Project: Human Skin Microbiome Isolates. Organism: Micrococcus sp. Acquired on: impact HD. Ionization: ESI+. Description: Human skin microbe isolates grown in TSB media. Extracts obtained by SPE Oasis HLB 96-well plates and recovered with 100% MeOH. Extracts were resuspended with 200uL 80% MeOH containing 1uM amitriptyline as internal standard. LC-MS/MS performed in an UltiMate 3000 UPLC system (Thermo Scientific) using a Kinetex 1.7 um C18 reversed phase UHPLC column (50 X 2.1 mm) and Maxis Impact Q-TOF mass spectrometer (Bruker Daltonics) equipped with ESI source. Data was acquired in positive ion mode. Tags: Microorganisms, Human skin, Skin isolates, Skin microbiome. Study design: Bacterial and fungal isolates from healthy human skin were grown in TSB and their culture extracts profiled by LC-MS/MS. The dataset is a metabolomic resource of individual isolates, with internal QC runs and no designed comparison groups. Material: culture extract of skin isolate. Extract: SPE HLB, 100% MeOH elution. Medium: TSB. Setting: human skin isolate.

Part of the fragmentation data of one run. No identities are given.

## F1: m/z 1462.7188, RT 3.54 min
m/z,intensity
1462.7188,1.00
226.1379,0.55
875.4190,0.31
876.4202,0.15
714.3840,0.12
1200.5874,0.11
751.3703,0.09
976.5219,0.07
588.3038,0.07
470.2714,0.06
389.2116,0.06
487.1979,0.06
1201.5923,0.06
877.4199,0.06
847.4222,0.06
712.3505,0.05
326.1614,0.05
263.1249,0.05

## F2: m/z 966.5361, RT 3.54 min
m/z,intensity
360.1827,1.00
361.1861,0.24
263.1245,0.20
508.2747,0.19
409.2008,0.18
607.3434,0.07
509.2771,0.05
480.2776,0.05
410.2049,0.04
362.1870,0.04
381.2038,0.04
171.0549,0.04
120.0528,0.04
169.1125,0.03
197.1073,0.03
155.0568,0.03
296.1843,0.03
195.0932,0.02

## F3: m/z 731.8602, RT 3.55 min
m/z,intensity
263.1242,1.00
226.1375,0.27
264.1270,0.18
714.3822,0.17
70.0301,0.15
622.0275,0.14
217.1152,0.13
340.1219,0.12
166.0636,0.10
120.0525,0.09
644.0104,0.07
715.3860,0.07
389.2103,0.07
209.0738,0.06
130.9743,0.06
148.9874,0.05
86.0637,0.05
171.0539,0.05

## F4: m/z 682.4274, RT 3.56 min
m/z,intensity
229.1376,1.00
231.1526,0.54
185.1446,0.49
211.1254,0.49
86.0636,0.43
510.7982,0.39
183.1277,0.30
441.3019,0.29
511.3008,0.23
70.0294,0.23
217.0657,0.21
213.1428,0.21
189.0670,0.19
567.3422,0.19
120.0517,0.19
404.7203,0.18
511.8065,0.16
461.2687,0.15

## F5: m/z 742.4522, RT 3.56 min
m/z,intensity
183.1279,1.00
211.1254,0.91
189.0675,0.78
155.0572,0.77
441.3004,0.63
169.1113,0.52
70.0296,0.38
127.0601,0.38
263.1234,0.38
120.0527,0.36
324.2177,0.36
229.1385,0.35
171.0550,0.32
231.1528,0.30
742.4539,0.24
399.1957,0.24
86.0275,0.23
302.1368,0.23

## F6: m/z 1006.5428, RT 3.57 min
m/z,intensity
478.2621,1.00
351.1939,0.59
379.1910,0.56
302.1375,0.55
416.1855,0.39
591.3498,0.31
450.2656,0.28
479.2649,0.25
705.3929,0.17
380.1922,0.14
592.3551,0.13
303.1421,0.12
266.0999,0.11
451.2665,0.10
352.1941,0.09
417.1848,0.08
480.2658,0.08
327.1937,0.07

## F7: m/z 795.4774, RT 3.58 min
m/z,intensity
231.1537,1.00
795.4756,0.93
280.1516,0.70
441.3015,0.69
211.1251,0.58
86.0637,0.56
183.1277,0.49
393.2418,0.46
326.1601,0.45
199.0886,0.42
209.0730,0.41
439.2489,0.39
308.1484,0.39
227.0853,0.37
421.2369,0.34
478.2615,0.32
324.2177,0.32
680.3920,0.30

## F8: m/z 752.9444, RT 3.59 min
m/z,intensity
360.1825,1.00
263.1247,0.34
361.1857,0.25
264.1276,0.06
751.4365,0.05
638.3497,0.04
70.0296,0.04
362.1885,0.03
211.1254,0.03
195.0934,0.03
459.2531,0.03
197.1083,0.02
120.0527,0.02

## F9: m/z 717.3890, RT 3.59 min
m/z,intensity
245.0980,1.00
583.3229,0.60
409.2014,0.58
508.2729,0.56
381.2040,0.29
169.1109,0.27
584.3256,0.20
509.2780,0.18
310.1274,0.17
410.2045,0.17
455.2610,0.16
607.3468,0.14
246.1006,0.14
189.0662,0.13
70.0296,0.13
120.0523,0.13
480.2795,0.12
342.1715,0.11

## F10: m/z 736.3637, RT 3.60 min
m/z,intensity
736.3625,1.00
622.0272,0.28
644.0141,0.20
377.0072,0.16
263.1252,0.13
120.0535,0.12
189.0665,0.12
130.9743,0.10
171.0535,0.10
169.1108,0.09
630.3196,0.08
630.8262,0.08
86.0635,0.08
148.9876,0.08
70.0295,0.08
409.1992,0.07
229.1383,0.07
227.0856,0.07

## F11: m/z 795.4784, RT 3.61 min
m/z,intensity
231.1534,1.00
795.4779,0.79
280.1529,0.68
86.0637,0.62
211.1260,0.61
393.2427,0.50
183.1284,0.50
199.0882,0.50
441.3015,0.48
326.1594,0.44
227.0854,0.43
209.0742,0.39
308.1492,0.37
439.2489,0.35
70.0299,0.33
566.3163,0.33
189.0660,0.31
324.2179,0.30

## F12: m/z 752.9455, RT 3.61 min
m/z,intensity
360.1827,1.00
263.1245,0.33
361.1854,0.26
264.1268,0.06
751.4371,0.05
638.3525,0.04
459.2555,0.04
362.1888,0.03
70.0292,0.03
211.1248,0.03
120.0530,0.02
189.0660,0.02
197.1085,0.02
195.0932,0.02
650.3802,0.02
537.3022,0.02

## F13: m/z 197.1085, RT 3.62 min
m/z,intensity
154.0499,1.00
98.0289,0.55
197.1085,0.51
124.0847,0.47
70.0296,0.45
169.1112,0.43
153.0428,0.36
141.1165,0.14
100.0441,0.14
98.9446,0.13
72.0454,0.11
132.9323,0.10
180.0813,0.09
111.9979,0.09
124.9915,0.07
130.9750,0.07
195.0905,0.06
116.9574,0.05

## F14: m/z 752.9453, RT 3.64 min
m/z,intensity
360.1825,1.00
263.1244,0.40
361.1853,0.22
264.1271,0.06
189.0665,0.06
120.0520,0.04
751.4393,0.04
459.2545,0.04
195.0913,0.04
70.0300,0.03
86.0637,0.03
362.1882,0.03
183.1276,0.03
638.3580,0.03
197.1087,0.03
211.1257,0.03
308.1853,0.03
126.0277,0.03

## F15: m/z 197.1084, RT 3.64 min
m/z,intensity
154.0489,1.00
98.0291,0.49
70.0297,0.40
124.0856,0.38
169.1106,0.32
197.1082,0.31
141.1112,0.14
153.0425,0.13
100.0458,0.12
98.9453,0.12
72.0451,0.12
150.9449,0.09
137.0452,0.08
132.9325,0.08
155.0514,0.06
180.0822,0.05
124.9922,0.05
130.9738,0.05

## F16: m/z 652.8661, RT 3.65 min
m/z,intensity
409.2007,1.00
583.3198,0.76
508.2740,0.66
455.2621,0.52
116.0422,0.52
381.2047,0.51
169.1105,0.43
226.1012,0.40
120.0516,0.37
342.1711,0.37
310.1287,0.35
70.0298,0.29
227.0858,0.29
245.1012,0.27
480.2786,0.26
584.3237,0.23
410.2021,0.23
86.0637,0.21

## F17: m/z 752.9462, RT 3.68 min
m/z,intensity
360.1824,1.00
263.1246,0.48
189.0667,0.21
361.1861,0.19
155.0587,0.14
120.0521,0.10
86.0631,0.10
171.0541,0.09
70.0295,0.08
751.4349,0.08
129.0765,0.07
183.1280,0.07
264.1262,0.07
211.1248,0.06
86.0273,0.06
362.1888,0.06
127.0592,0.06
227.0878,0.06

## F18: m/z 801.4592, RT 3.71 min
m/z,intensity
449.2326,1.00
437.1968,0.55
169.1115,0.46
342.2286,0.45
409.2023,0.37
183.1291,0.28
450.2370,0.26
338.1249,0.26
550.2800,0.19
211.1260,0.18
318.1321,0.16
279.1588,0.16
120.0519,0.16
70.0300,0.14
86.0268,0.13
263.1257,0.13
343.2293,0.13
189.0675,0.12

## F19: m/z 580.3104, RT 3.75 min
m/z,intensity
169.1114,1.00
86.0638,0.72
231.1530,0.48
70.0299,0.39
424.2059,0.34
500.2800,0.28
118.0575,0.27
263.1235,0.26
197.1087,0.24
213.0691,0.24
167.0591,0.19
338.1239,0.19
195.0567,0.18
84.0113,0.17
241.0643,0.16
170.1131,0.16

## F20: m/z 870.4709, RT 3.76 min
m/z,intensity
870.4680,1.00
862.9700,0.10
863.4763,0.09
861.4573,0.05
559.2817,0.05
863.9737,0.05
473.2718,0.05
749.9194,0.04
189.0659,0.04
853.9653,0.04
820.4425,0.04
171.0544,0.04
820.9366,0.03
811.9305,0.03
120.0529,0.03
861.9614,0.03
862.4544,0.03
86.0654,0.03

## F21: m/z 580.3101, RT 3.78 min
m/z,intensity
169.1115,1.00
70.0298,0.67
263.1234,0.53
86.0637,0.46
197.1101,0.34
424.2073,0.32
118.0584,0.31
231.1535,0.25
129.0758,0.23
195.0566,0.22
120.0528,0.21
155.0578,0.20
72.0463,0.19
183.1279,0.18
84.0117,0.18
409.1987,0.18
226.1372,0.18
110.0426,0.17

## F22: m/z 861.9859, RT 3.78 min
m/z,intensity
861.9857,1.00
449.2353,0.10
231.1522,0.07
437.1976,0.06
812.4495,0.05
169.1117,0.04
441.3080,0.04
409.2025,0.04
86.0644,0.04
812.9533,0.03
741.9474,0.03
649.8173,0.03
550.2834,0.03
754.8962,0.03
755.3842,0.03
742.4562,0.03
211.1252,0.02
189.0672,0.02

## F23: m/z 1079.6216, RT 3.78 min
m/z,intensity
473.2721,1.00
474.2731,0.30
508.2732,0.16
409.2010,0.10
607.3425,0.07
475.2765,0.06
376.2167,0.06
509.2789,0.05
572.3427,0.05
381.2047,0.04
480.2805,0.03
342.1723,0.03
608.3488,0.03

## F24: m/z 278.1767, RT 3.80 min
m/z,intensity
191.0651,1.00
218.0907,0.68
117.0416,0.65
233.1152,0.64
105.0397,0.55
205.0817,0.53
91.0224,0.48
155.0616,0.39
179.0637,0.37
203.0661,0.34
178.0561,0.32
204.0733,0.32
278.1763,0.27
192.0708,0.25
129.0428,0.24
193.0800,0.15
115.0256,0.14
217.0834,0.12

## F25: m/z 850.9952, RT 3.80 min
m/z,intensity
437.1957,1.00
231.1524,0.90
169.1109,0.61
550.2843,0.55
409.2011,0.55
441.3003,0.55
338.1236,0.47
211.1251,0.37
183.1288,0.35
86.0638,0.26
189.0663,0.24
438.1995,0.23
324.2177,0.19
607.3057,0.18
442.3066,0.17
630.8376,0.16
551.2854,0.16
70.0296,0.14

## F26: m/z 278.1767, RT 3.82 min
m/z,intensity
191.0650,1.00
233.1153,0.73
218.0910,0.68
117.0416,0.62
105.0398,0.60
205.0816,0.58
91.0223,0.51
155.0615,0.46
179.0638,0.38
204.0730,0.36
203.0660,0.34
178.0563,0.31
278.1761,0.29
192.0706,0.24
129.0430,0.24
193.0798,0.17
115.0254,0.14
217.0834,0.12

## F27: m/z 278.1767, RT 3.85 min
m/z,intensity
191.0652,1.00
218.0905,0.70
117.0414,0.62
233.1155,0.61
105.0399,0.55
205.0816,0.52
91.0222,0.49
203.0659,0.35
204.0736,0.35
179.0638,0.34
155.0617,0.34
178.0561,0.31
278.1760,0.25
129.0430,0.24
192.0708,0.23
193.0804,0.18
217.0831,0.15
115.0252,0.15

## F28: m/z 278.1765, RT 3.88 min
m/z,intensity
191.0658,1.00
218.0907,0.65
117.0416,0.61
233.1156,0.60
105.0398,0.56
205.0818,0.56
91.0225,0.56
155.0621,0.41
203.0665,0.40
179.0634,0.39
178.0562,0.35
204.0732,0.34
192.0706,0.31
129.0417,0.27
278.1759,0.25
193.0806,0.14
219.0934,0.12
217.0852,0.12

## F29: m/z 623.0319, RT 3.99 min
m/z,intensity
540.0043,1.00
623.0318,0.81
477.9852,0.38
558.0156,0.35
393.9632,0.22
475.9895,0.22
455.9824,0.21
413.9709,0.15
415.9664,0.15
331.9443,0.14
351.9500,0.11
541.0071,0.09
457.9789,0.07
289.9306,0.07
353.9458,0.05
290.9149,0.05
373.9570,0.05
329.9474,0.05

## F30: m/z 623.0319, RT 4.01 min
m/z,intensity
540.0038,1.00
623.0314,0.84
477.9844,0.40
558.0153,0.34
475.9893,0.24
393.9632,0.24
455.9828,0.20
413.9702,0.16
415.9659,0.15
331.9431,0.13
351.9510,0.10
541.0055,0.10
289.9311,0.07
457.9795,0.07
353.9463,0.05
290.9148,0.05
333.9397,0.05
373.9554,0.05

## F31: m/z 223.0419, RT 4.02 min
m/z,intensity
208.9925,1.00
207.0138,0.68
190.9810,0.64
210.9896,0.12
169.0118,0.11
209.9937,0.10
191.9825,0.07
188.9998,0.06
208.0170,0.06
196.9575,0.06
214.9676,0.05
192.9794,0.05
170.9913,0.04
162.9487,0.03
148.9873,0.03
132.9854,0.03
98.9430,0.03
112.9630,0.03

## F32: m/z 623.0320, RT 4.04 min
m/z,intensity
540.0035,1.00
623.0314,0.79
477.9851,0.36
558.0143,0.33
393.9639,0.25
475.9895,0.23
455.9820,0.21
413.9711,0.15
415.9657,0.15
331.9432,0.13
351.9510,0.10
541.0063,0.10
289.9305,0.07
457.9769,0.07
269.9229,0.06
333.9391,0.05
373.9559,0.05
353.9461,0.05

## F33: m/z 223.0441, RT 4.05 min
m/z,intensity
208.9924,1.00
207.0131,0.83
190.9814,0.48
209.9916,0.16
130.9755,0.12
192.9774,0.11
169.0105,0.09
210.9886,0.07
191.9796,0.07
73.0117,0.07
196.9542,0.05
208.0154,0.05
178.9462,0.04
148.9878,0.04
112.9623,0.03
197.9521,0.03
132.9883,0.03
212.9888,0.03

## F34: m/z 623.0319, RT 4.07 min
m/z,intensity
540.0038,1.00
623.0317,0.79
477.9846,0.37
558.0146,0.33
393.9638,0.25
475.9888,0.23
455.9823,0.20
413.9709,0.16
415.9669,0.14
331.9438,0.14
541.0059,0.09
351.9510,0.09
289.9300,0.09
457.9784,0.05
373.9558,0.05
287.9344,0.05
269.9232,0.05
329.9467,0.05

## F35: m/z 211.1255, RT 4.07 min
m/z,intensity
211.1244,1.00
154.0490,0.97
98.0288,0.87
138.1015,0.87
70.0294,0.80
183.1277,0.35
114.0625,0.33
86.0639,0.22
155.1303,0.19
155.0538,0.14
166.1000,0.13
72.0070,0.12
197.1078,0.11
194.0975,0.10
148.9886,0.10
127.0580,0.10
126.0510,0.09
92.9888,0.09

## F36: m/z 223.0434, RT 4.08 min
m/z,intensity
208.9935,1.00
207.0121,0.58
190.9804,0.46
210.1043,0.16
130.9762,0.13
209.9900,0.12
214.9678,0.11
150.9994,0.09
169.0112,0.08
195.0815,0.07
210.9913,0.07
73.0105,0.07
148.9893,0.07
198.9731,0.07
187.0083,0.07
208.0099,0.06
177.0707,0.06
116.9578,0.06

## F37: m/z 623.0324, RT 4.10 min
m/z,intensity
540.0040,1.00
623.0317,0.86
477.9850,0.41
558.0146,0.34
393.9640,0.27
475.9894,0.25
455.9823,0.20
413.9710,0.16
331.9438,0.15
415.9657,0.15
351.9508,0.10
541.0062,0.08
289.9311,0.08
457.9771,0.07
353.9460,0.06
269.9233,0.05
290.9145,0.05
373.9572,0.05

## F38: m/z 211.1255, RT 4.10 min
m/z,intensity
154.0494,1.00
211.1256,0.64
70.0297,0.61
98.0298,0.52
138.1018,0.49
114.0623,0.34
183.1285,0.29
86.0635,0.24
155.1293,0.21
153.0408,0.16
111.9990,0.15
72.0102,0.14
166.1012,0.12
130.9720,0.08
194.0969,0.08
155.0558,0.06
96.0483,0.06
110.0319,0.05

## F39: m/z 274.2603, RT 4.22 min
m/z,intensity
274.2603,1.00
256.2466,0.21
88.0438,0.10
70.0295,0.10
106.0557,0.10
102.0609,0.05
148.9904,0.05
257.2500,0.04
212.2205,0.04
233.1164,0.03
230.2334,0.03
132.9334,0.02
130.9775,0.02
178.0549,0.02

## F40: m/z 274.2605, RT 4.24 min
m/z,intensity
274.2599,1.00
256.2484,0.17
88.0429,0.10
106.0568,0.10
166.9990,0.04
179.0829,0.03
211.1268,0.03
102.0645,0.03
99.9583,0.03

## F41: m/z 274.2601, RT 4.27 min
m/z,intensity
274.2602,1.00
256.2511,0.21
88.0431,0.20
191.0633,0.09
179.0840,0.08
106.0555,0.07
130.9763,0.07
117.0419,0.06
148.9867,0.06
138.9863,0.06
91.0196,0.06

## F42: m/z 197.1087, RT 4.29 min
m/z,intensity
154.0493,1.00
98.0292,0.75
124.0846,0.65
70.0294,0.52
197.1085,0.43
169.1108,0.37
141.1143,0.20
72.0451,0.18
100.0457,0.17
153.0419,0.17
195.0959,0.12
137.0438,0.12
98.9451,0.10
170.1115,0.08
111.9984,0.07
180.0816,0.07
130.9750,0.06
132.9312,0.06

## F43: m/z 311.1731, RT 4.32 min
m/z,intensity
209.0981,1.00
153.0296,0.21
191.0869,0.20
237.0939,0.09
181.1010,0.08
111.0138,0.08
210.1028,0.07
148.9901,0.06
309.1171,0.06
163.0884,0.06
205.0172,0.04
135.0157,0.04
130.9739,0.04
154.0326,0.03
125.0335,0.03
112.9616,0.03
163.0126,0.03
166.9978,0.02

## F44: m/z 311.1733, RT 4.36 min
m/z,intensity
209.0978,1.00
153.0308,0.18
130.9747,0.16
205.0166,0.15
237.0967,0.14
181.1012,0.11
111.0153,0.11
191.0845,0.11
210.1009,0.09
148.9880,0.08
295.0431,0.07
81.0353,0.06
309.1148,0.06
263.1491,0.05
192.0923,0.05
266.1141,0.05
298.0321,0.05
121.0717,0.04

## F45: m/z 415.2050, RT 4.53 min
m/z,intensity
119.0572,1.00
135.0544,0.16
120.0598,0.11
107.0551,0.10
91.0216,0.04
133.0392,0.03
117.0412,0.03
136.0570,0.03
148.9855,0.02

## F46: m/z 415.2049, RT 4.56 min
m/z,intensity
119.0575,1.00
135.0533,0.19
107.0562,0.12
120.0608,0.09
91.0222,0.05
130.9734,0.03
148.9899,0.03
117.0401,0.03
84.9948,0.03
105.0399,0.02

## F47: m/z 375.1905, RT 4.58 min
m/z,intensity
358.1871,1.00
375.1900,0.84
343.1635,0.67
359.1907,0.24
344.1672,0.18
211.0599,0.16
179.0314,0.13
302.1208,0.10
319.1245,0.10
360.1896,0.09
130.9753,0.08
148.9873,0.07
212.0650,0.06
287.1000,0.05
315.1283,0.04
345.1610,0.04
167.0010,0.04
154.9933,0.03

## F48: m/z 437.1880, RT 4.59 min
m/z,intensity
437.1879,1.00
397.1707,0.11
303.1067,0.04
130.9770,0.04
415.1886,0.04
398.1758,0.03
148.9860,0.03
435.2654,0.02
110.0429,0.02
84.0107,0.02
152.0388,0.02
227.1103,0.02

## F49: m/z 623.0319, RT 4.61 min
m/z,intensity
540.0040,1.00
623.0314,0.80
477.9849,0.40
558.0146,0.31
393.9632,0.25
475.9893,0.24
455.9829,0.22
415.9656,0.15
413.9695,0.15
331.9435,0.14
351.9505,0.10
541.0078,0.08
289.9307,0.08
457.9785,0.07
329.9486,0.05
290.9138,0.05
353.9457,0.05
373.9560,0.05

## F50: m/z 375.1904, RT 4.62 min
m/z,intensity
375.1905,1.00
358.1875,0.96
343.1630,0.61
359.1915,0.32
211.0602,0.21
344.1639,0.16
148.9879,0.11
179.0333,0.10
130.9756,0.09
302.1221,0.09
319.1235,0.08
360.1866,0.06
167.0000,0.05
154.9932,0.05
345.1639,0.04
195.0635,0.04
223.0322,0.04
112.9628,0.03

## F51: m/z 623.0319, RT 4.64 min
m/z,intensity
540.0038,1.00
623.0310,0.79
477.9852,0.39
558.0146,0.31
393.9636,0.25
475.9893,0.23
455.9823,0.21
413.9703,0.16
415.9662,0.14
331.9442,0.13
351.9505,0.08
541.0062,0.08
289.9308,0.08
457.9789,0.06
353.9460,0.05
290.9146,0.05
269.9216,0.05
333.9404,0.05

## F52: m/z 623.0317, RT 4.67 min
m/z,intensity
540.0036,1.00
623.0314,0.78
477.9846,0.40
558.0151,0.35
393.9631,0.26
475.9897,0.25
455.9822,0.21
413.9706,0.17
415.9647,0.15
331.9437,0.15
541.0057,0.09
351.9509,0.09
457.9768,0.07
289.9299,0.07
287.9348,0.06
373.9556,0.05
291.9259,0.05
333.9395,0.05

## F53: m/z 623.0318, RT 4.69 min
m/z,intensity
540.0036,1.00
623.0321,0.85
477.9850,0.42
558.0148,0.33
475.9893,0.25
393.9630,0.24
455.9825,0.20
413.9706,0.16
331.9436,0.15
415.9664,0.15
351.9500,0.10
541.0055,0.09
289.9299,0.07
457.9781,0.07
287.9347,0.06
269.9236,0.05
353.9461,0.05
373.9551,0.05

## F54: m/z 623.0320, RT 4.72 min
m/z,intensity
540.0042,1.00
623.0312,0.79
477.9851,0.37
558.0146,0.33
393.9632,0.24
475.9900,0.23
455.9828,0.21
413.9698,0.15
331.9437,0.13
415.9657,0.13
351.9505,0.09
541.0071,0.08
289.9302,0.08
457.9788,0.06
373.9563,0.05
353.9449,0.05
287.9349,0.05
478.9840,0.04

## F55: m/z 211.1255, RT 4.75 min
m/z,intensity
154.0490,1.00
98.0290,0.73
70.0295,0.71
138.1018,0.64
211.1250,0.51
114.0629,0.23
183.1273,0.22
86.0633,0.20
155.1294,0.18
155.0531,0.16
153.0422,0.14
111.9995,0.09
126.0532,0.09
148.9857,0.07
72.0103,0.07
71.0335,0.06
137.0440,0.06
167.1344,0.06

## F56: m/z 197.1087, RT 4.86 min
m/z,intensity
154.0497,1.00
98.0294,0.59
70.0296,0.56
124.0850,0.46
169.1107,0.33
197.1073,0.28
153.0403,0.19
72.0452,0.13
100.0453,0.12
109.0465,0.10
98.9435,0.10
137.0432,0.08
150.9467,0.06
155.0556,0.06
141.1146,0.06
195.0940,0.05
99.0311,0.05
180.0804,0.05

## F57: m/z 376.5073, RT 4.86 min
m/z,intensity
255.2168,1.00
320.2455,0.17
130.9743,0.15
148.9874,0.15
223.0308,0.14
256.2208,0.13
167.0002,0.11
374.3174,0.09
112.9628,0.05
333.1622,0.04
70.0297,0.03
318.2298,0.03
116.0417,0.02
315.1487,0.02

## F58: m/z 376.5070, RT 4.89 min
m/z,intensity
255.2166,1.00
256.2199,0.19
148.9881,0.13
320.2456,0.11
223.0304,0.11
130.9767,0.09
374.3166,0.07
167.0000,0.06
318.2275,0.05
333.1606,0.03
184.9700,0.02
197.1117,0.02

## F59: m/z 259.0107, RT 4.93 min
m/z,intensity
130.9745,1.00
148.9876,0.48
166.9995,0.26
98.9448,0.15
112.9623,0.10
184.9680,0.08
98.0309,0.07
134.9740,0.06
149.9914,0.06
118.9723,0.05

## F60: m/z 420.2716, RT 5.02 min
m/z,intensity
179.0160,1.00
130.9752,0.28
196.0440,0.23
312.2397,0.22
148.9878,0.21
119.9835,0.20
121.9995,0.09
160.0189,0.08
180.0211,0.08
299.2469,0.08
178.0319,0.08
133.0063,0.08
166.9996,0.07
266.2326,0.07
132.0222,0.07
106.9866,0.07
344.2156,0.07
112.9604,0.06

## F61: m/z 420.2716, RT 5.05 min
m/z,intensity
179.0157,1.00
130.9758,0.45
148.9874,0.40
119.9827,0.21
312.2462,0.17
196.0459,0.17
167.0004,0.13
299.2475,0.13
180.0186,0.10
88.9732,0.09
360.2408,0.09
121.9981,0.08
351.9523,0.07
313.2424,0.07
290.9136,0.06
161.0021,0.06
88.0072,0.06
133.0044,0.06

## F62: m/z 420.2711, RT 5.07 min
m/z,intensity
179.0158,1.00
130.9750,0.56
148.9877,0.36
312.2439,0.30
119.9836,0.22
196.0441,0.19
166.9991,0.16
106.9856,0.14
112.9625,0.12
313.2459,0.12
133.0041,0.10
180.0188,0.09
122.0009,0.09
114.9926,0.08
266.2355,0.08
299.2454,0.07
95.0534,0.07
344.2122,0.07

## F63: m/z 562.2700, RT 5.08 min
m/z,intensity
283.2488,1.00
284.2519,0.33
244.0698,0.10
263.1218,0.06
489.2039,0.04

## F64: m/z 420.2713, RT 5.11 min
m/z,intensity
148.9889,1.00
130.9757,0.99
112.9613,0.48
166.9997,0.42
100.9601,0.39
211.1276,0.34
179.0137,0.26
116.9558,0.23
393.9672,0.21
118.9720,0.20
413.9677,0.19
209.0367,0.17
247.9170,0.16
331.9430,0.16

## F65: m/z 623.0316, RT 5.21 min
m/z,intensity
540.0042,1.00
623.0322,0.76
477.9854,0.38
558.0151,0.34
393.9635,0.24
475.9901,0.24
455.9829,0.21
413.9706,0.15
415.9669,0.14
331.9432,0.14
351.9502,0.11
541.0049,0.10
289.9302,0.08
457.9800,0.08
291.9257,0.05
290.9140,0.05
269.9232,0.05
353.9462,0.05

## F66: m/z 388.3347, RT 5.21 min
m/z,intensity
283.2499,1.00
132.0753,0.84
284.2528,0.25
388.3340,0.16
114.0630,0.11
150.0889,0.08
88.0429,0.06
133.0782,0.05
148.9885,0.03
285.2545,0.03
70.0300,0.03

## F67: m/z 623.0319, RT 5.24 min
m/z,intensity
540.0037,1.00
623.0318,0.82
477.9851,0.40
558.0146,0.34
393.9632,0.24
475.9892,0.24
455.9822,0.22
415.9662,0.14
413.9705,0.14
331.9438,0.13
541.0061,0.10
351.9500,0.10
289.9304,0.08
457.9782,0.07
269.9225,0.06
290.9151,0.05
291.9261,0.05
395.9593,0.04

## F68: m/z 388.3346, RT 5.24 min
m/z,intensity
283.2507,1.00
132.0756,0.68
284.2545,0.23
133.0795,0.12
388.3333,0.11
114.0623,0.10
88.0430,0.09
150.0915,0.07
148.9867,0.04
167.0012,0.04

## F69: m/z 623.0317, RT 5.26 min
m/z,intensity
540.0035,1.00
623.0314,0.81
477.9847,0.41
558.0150,0.32
475.9891,0.25
393.9634,0.23
455.9825,0.21
413.9703,0.17
331.9437,0.16
415.9664,0.15
351.9507,0.11
541.0052,0.09
289.9310,0.08
457.9786,0.07
290.9138,0.06
333.9386,0.06
373.9560,0.05
395.9595,0.05

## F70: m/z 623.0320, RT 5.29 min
m/z,intensity
540.0043,1.00
623.0319,0.77
477.9854,0.41
558.0156,0.36
475.9895,0.26
393.9637,0.26
455.9819,0.24
413.9710,0.16
415.9656,0.15
331.9432,0.13
351.9503,0.10
541.0073,0.09
289.9308,0.08
457.9790,0.07
290.9147,0.06
395.9585,0.06
269.9220,0.06
373.9566,0.06

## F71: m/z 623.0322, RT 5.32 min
m/z,intensity
540.0037,1.00
623.0314,0.77
477.9856,0.38
558.0154,0.33
393.9639,0.24
475.9887,0.22
455.9824,0.22
413.9706,0.16
415.9665,0.14
331.9441,0.13
541.0071,0.10
351.9515,0.10
289.9307,0.07
457.9785,0.07
269.9224,0.05
333.9392,0.05
353.9467,0.05
290.9138,0.04

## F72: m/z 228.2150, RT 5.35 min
m/z,intensity
228.2152,1.00
102.0605,0.16
88.0422,0.14
172.1492,0.07
130.9734,0.06
116.0803,0.05
153.1193,0.04
148.0644,0.04
181.0764,0.04
95.0526,0.04
130.0964,0.04

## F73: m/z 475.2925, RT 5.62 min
m/z,intensity
251.0312,1.00
307.0976,0.79
363.1624,0.73
308.1005,0.18
252.0347,0.16
364.1660,0.16
147.0911,0.04
269.0430,0.03
473.3408,0.03
419.2271,0.02
420.2314,0.02

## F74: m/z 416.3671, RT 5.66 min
m/z,intensity
311.2824,1.00
132.0753,0.77
312.2864,0.30
416.3661,0.20
114.0631,0.11
251.0315,0.08
150.0873,0.07
133.0778,0.07
88.0426,0.05
307.0938,0.03
313.2889,0.02
